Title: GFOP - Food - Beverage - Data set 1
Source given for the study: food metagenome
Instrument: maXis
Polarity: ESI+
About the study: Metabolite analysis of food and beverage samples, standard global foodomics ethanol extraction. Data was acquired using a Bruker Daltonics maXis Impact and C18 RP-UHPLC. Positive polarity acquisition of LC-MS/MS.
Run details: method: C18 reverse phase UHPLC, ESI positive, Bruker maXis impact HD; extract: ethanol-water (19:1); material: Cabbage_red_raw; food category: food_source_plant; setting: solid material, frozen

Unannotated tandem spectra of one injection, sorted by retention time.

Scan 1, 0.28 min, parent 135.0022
92.024:11,
95.047:4,
103.053:6,
105.044:6,
109.052:4,
119.035:100,
120.036:5,
121.062:4

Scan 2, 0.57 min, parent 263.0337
73.011:3,
84.045:3,
86.097:6,
100.022:5,
105.037:20,
110.072:5,
112.022:3,
120.080:7,
129.102:3,
132.104:2,
133.002:12,
140.054:8,
171.004:100,
172.007:7,
173.000:7,
199.036:55,
200.038:6,
201.031:5

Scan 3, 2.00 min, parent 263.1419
61.013:6,
72.083:4,
86.097:5,
104.053:3,
115.054:5,
118.064:3,
120.080:18,
142.066:20,
145.077:5,
146.064:4,
149.013:4,
170.059:100,
171.059:8,
188.071:43,
189.052:4

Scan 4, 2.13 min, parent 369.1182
110.070:11,
116.072:5,
119.048:14,
120.082:22,
147.045:26,
155.082:6,
157.038:6,
175.037:76,
176.041:8,
179.067:5,
207.065:100,
208.065:6

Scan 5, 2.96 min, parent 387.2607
72.082:8,
86.098:9,
116.071:6,
119.048:10,
129.104:4,
132.101:4,
143.120:4,
147.043:19,
157.038:4,
167.068:7,
171.150:19,
175.039:62,
176.042:6,
185.166:6,
189.124:6,
207.065:100,
208.068:5,
213.162:4

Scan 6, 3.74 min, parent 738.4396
183.148:6,
185.129:4,
197.128:3,
211.108:2,
211.144:12,
213.123:7,
292.203:5,
310.177:7,
310.213:4,
332.182:15,
333.186:3,
407.265:6,
429.235:100,
430.238:23,
431.239:4,
528.302:2,
619.383:2,
738.440:38

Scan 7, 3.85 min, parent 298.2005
70.066:10,
112.086:5,
122.096:5,
138.067:8,
140.087:6,
140.109:11,
143.081:5,
183.151:11,
185.102:34,
194.121:7,
211.144:23,
213.124:8,
253.166:100,
254.170:18,
270.193:35

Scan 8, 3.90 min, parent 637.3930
142.048:2,
169.133:3,
183.150:9,
197.129:3,
211.110:2,
211.145:17,
231.134:41,
232.138:5,
292.202:5,
310.214:4,
328.187:100,
329.190:18,
330.193:2,
407.265:6,
408.269:1,
427.252:2,
524.305:1,
637.394:25

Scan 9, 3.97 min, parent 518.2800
117.058:7,
129.102:9,
130.064:100,
131.069:7,
136.077:13,
146.061:10,
160.075:19,
201.037:24,
201.123:11,
215.091:7,
215.139:15,
230.138:9,
233.089:7,
307.103:26,
338.121:16,
345.078:29,
362.083:11,
492.150:7

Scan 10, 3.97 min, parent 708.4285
86.095:3,
183.151:8,
185.127:4,
211.145:14,
213.123:3,
288.156:18,
306.217:7,
310.173:4,
324.226:3,
385.146:3,
385.208:100,
386.210:14,
387.214:4,
421.282:8,
498.290:3,
595.351:3,
633.382:3,
708.430:52

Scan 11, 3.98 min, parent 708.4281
86.096:5,
183.149:10,
211.108:4,
211.144:16,
212.143:4,
213.122:6,
288.156:21,
306.217:8,
307.224:2,
324.228:3,
385.209:100,
386.210:21,
387.221:3,
421.278:10,
498.294:7,
595.338:4,
633.396:3,
708.432:42

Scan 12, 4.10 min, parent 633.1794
86.097:3,
110.071:2,
129.104:5,
183.146:2,
211.143:2,
303.084:6,
304.093:3,
323.051:2,
325.076:3,
331.101:14,
332.105:2,
483.114:3,
487.118:4,
631.098:3,
631.162:33,
633.180:100

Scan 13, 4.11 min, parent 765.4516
136.074:2,
142.049:2,
183.150:10,
213.124:3,
268.165:22,
269.170:2,
288.155:16,
289.163:2,
310.177:3,
328.184:2,
353.258:4,
381.249:6,
385.209:100,
386.209:18,
387.207:4,
478.306:2,
595.337:6,
765.452:7

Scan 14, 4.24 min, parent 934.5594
130.065:8,
211.145:7,
310.177:12,
310.210:4,
407.272:6,
411.226:6,
492.286:6,
510.293:17,
511.296:5,
625.299:4,
625.357:43,
626.357:15,
627.364:4,
720.427:6,
721.424:3,
819.498:14,
820.500:9,
934.560:100

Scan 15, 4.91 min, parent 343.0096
75.028:2,
78.968:7,
98.005:2,
100.021:21,
105.037:51,
129.979:2,
131.994:8,
133.000:16,
134.011:7,
146.008:6,
163.965:12,
164.020:26,
164.973:2,
166.017:2,
179.997:100,
181.000:8,
181.992:11,
211.970:7

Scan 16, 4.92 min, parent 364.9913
144.033:6,
155.991:100,
156.993:6,
174.002:13,
186.001:53,
187.004:5,
218.982:49,
219.984:11,
220.981:6,
285.015:10,
300.992:16,
364.990:39

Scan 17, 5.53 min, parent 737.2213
177.056:10,
207.066:6,
350.082:6,
365.100:100,
366.104:30,
367.104:6,
380.079:7,
395.109:88,
396.075:6,
396.114:21

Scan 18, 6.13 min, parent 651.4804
316.285:2,
333.203:15,
334.207:10,
335.215:3,
337.104:1,
337.235:100,
338.238:25,
339.249:20,
340.252:4,
355.230:2,
356.231:1

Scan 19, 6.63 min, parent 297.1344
83.050:11,
91.056:6,
105.070:23,
117.068:14,
118.077:10,
119.084:29,
120.092:100,
121.097:6,
133.100:5,
151.057:80,
152.062:7,
153.053:5,
199.064:5

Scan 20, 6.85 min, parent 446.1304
85.052:3,
105.037:14,
119.085:29,
120.086:4,
135.003:4,
164.020:9,
165.980:100,
166.979:7,
167.976:16,
195.991:10,
229.981:3

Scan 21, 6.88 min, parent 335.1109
131.046:11,
132.054:100,
133.058:8,
147.078:32,
148.082:3,
149.059:1,
150.064:5,
159.078:26,
160.081:3,
165.089:3,
173.093:41,
174.097:6,
177.089:1,
191.104:2,
228.108:2,
241.119:7,
256.144:44,
257.149:5

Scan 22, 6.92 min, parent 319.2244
95.088:4,
109.101:9,
128.987:3,
225.091:3,
231.088:4,
243.094:5,
244.091:8,
261.099:14,
262.104:10,
301.199:3,
317.178:14,
319.224:100

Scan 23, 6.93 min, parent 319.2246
81.071:10,
95.084:9,
107.086:4,
109.101:5,
147.115:4,
225.077:8,
231.086:5,
243.088:10,
244.094:4,
261.100:19,
262.108:21,
279.237:4,
284.123:4,
317.178:16,
319.225:100

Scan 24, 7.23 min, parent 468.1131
119.085:21,
132.055:17,
133.057:7,
147.077:16,
148.081:12,
173.093:7,
239.139:28,
240.149:6,
256.143:21,
257.149:100,
258.157:18,
259.157:6,
322.103:31,
323.109:8,
337.205:11,
338.207:6,
355.214:15,
468.113:61

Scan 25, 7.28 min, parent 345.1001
93.073:6,
117.069:6,
125.095:22,
136.089:100,
137.091:12,
163.074:7,
165.038:5,
178.100:7,
199.024:28,
213.041:5,
241.035:37,
343.222:31

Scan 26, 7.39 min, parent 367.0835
117.033:4,
131.048:8,
132.055:100,
133.058:10,
145.027:11,
147.078:27,
159.077:31,
160.080:3,
161.063:3,
164.045:4,
173.094:44,
177.054:15,
241.119:5,
256.142:45,
257.148:5

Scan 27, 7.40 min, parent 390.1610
83.050:11,
121.066:13,
135.080:100,
136.086:33,
147.080:10,
159.081:18,
161.097:5,
173.095:11,
201.127:21,
216.151:17

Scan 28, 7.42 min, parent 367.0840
117.034:15,
132.054:21,
136.052:9,
137.058:6,
145.028:53,
146.035:5,
149.061:10,
151.073:5,
159.077:5,
161.060:18,
165.128:10,
175.074:5,
177.054:100,
219.063:5,
225.088:6,
253.084:15,
256.144:7,
285.110:20

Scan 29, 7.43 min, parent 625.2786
239.141:15,
240.144:2,
257.151:24,
258.157:8,
294.085:5,
331.954:2,
390.105:2,
391.114:2,
393.970:3,
413.975:2,
455.990:3,
475.993:3,
477.990:4,
540.007:12,
541.009:2,
558.015:3,
622.029:100,
623.033:27

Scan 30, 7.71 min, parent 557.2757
131.052:6,
132.055:77,
133.053:9,
147.078:8,
148.083:8,
159.079:14,
173.096:22,
174.097:8,
189.052:7,
255.137:37,
256.142:100,
257.146:27,
258.160:6,
322.108:6,
323.112:15,
555.256:13,
557.270:89

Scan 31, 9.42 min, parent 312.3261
88.076:14,
312.326:100

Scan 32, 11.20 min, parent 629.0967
80.946:5,
135.004:5,
629.093:100

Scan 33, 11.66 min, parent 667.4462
135.002:11,
651.762:8,
667.448:100

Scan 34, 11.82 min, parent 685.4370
683.442:1,
685.436:100

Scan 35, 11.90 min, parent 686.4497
417.245:4,
481.311:4,
510.830:4,
670.783:6,
671.118:14,
671.450:5,
686.451:100
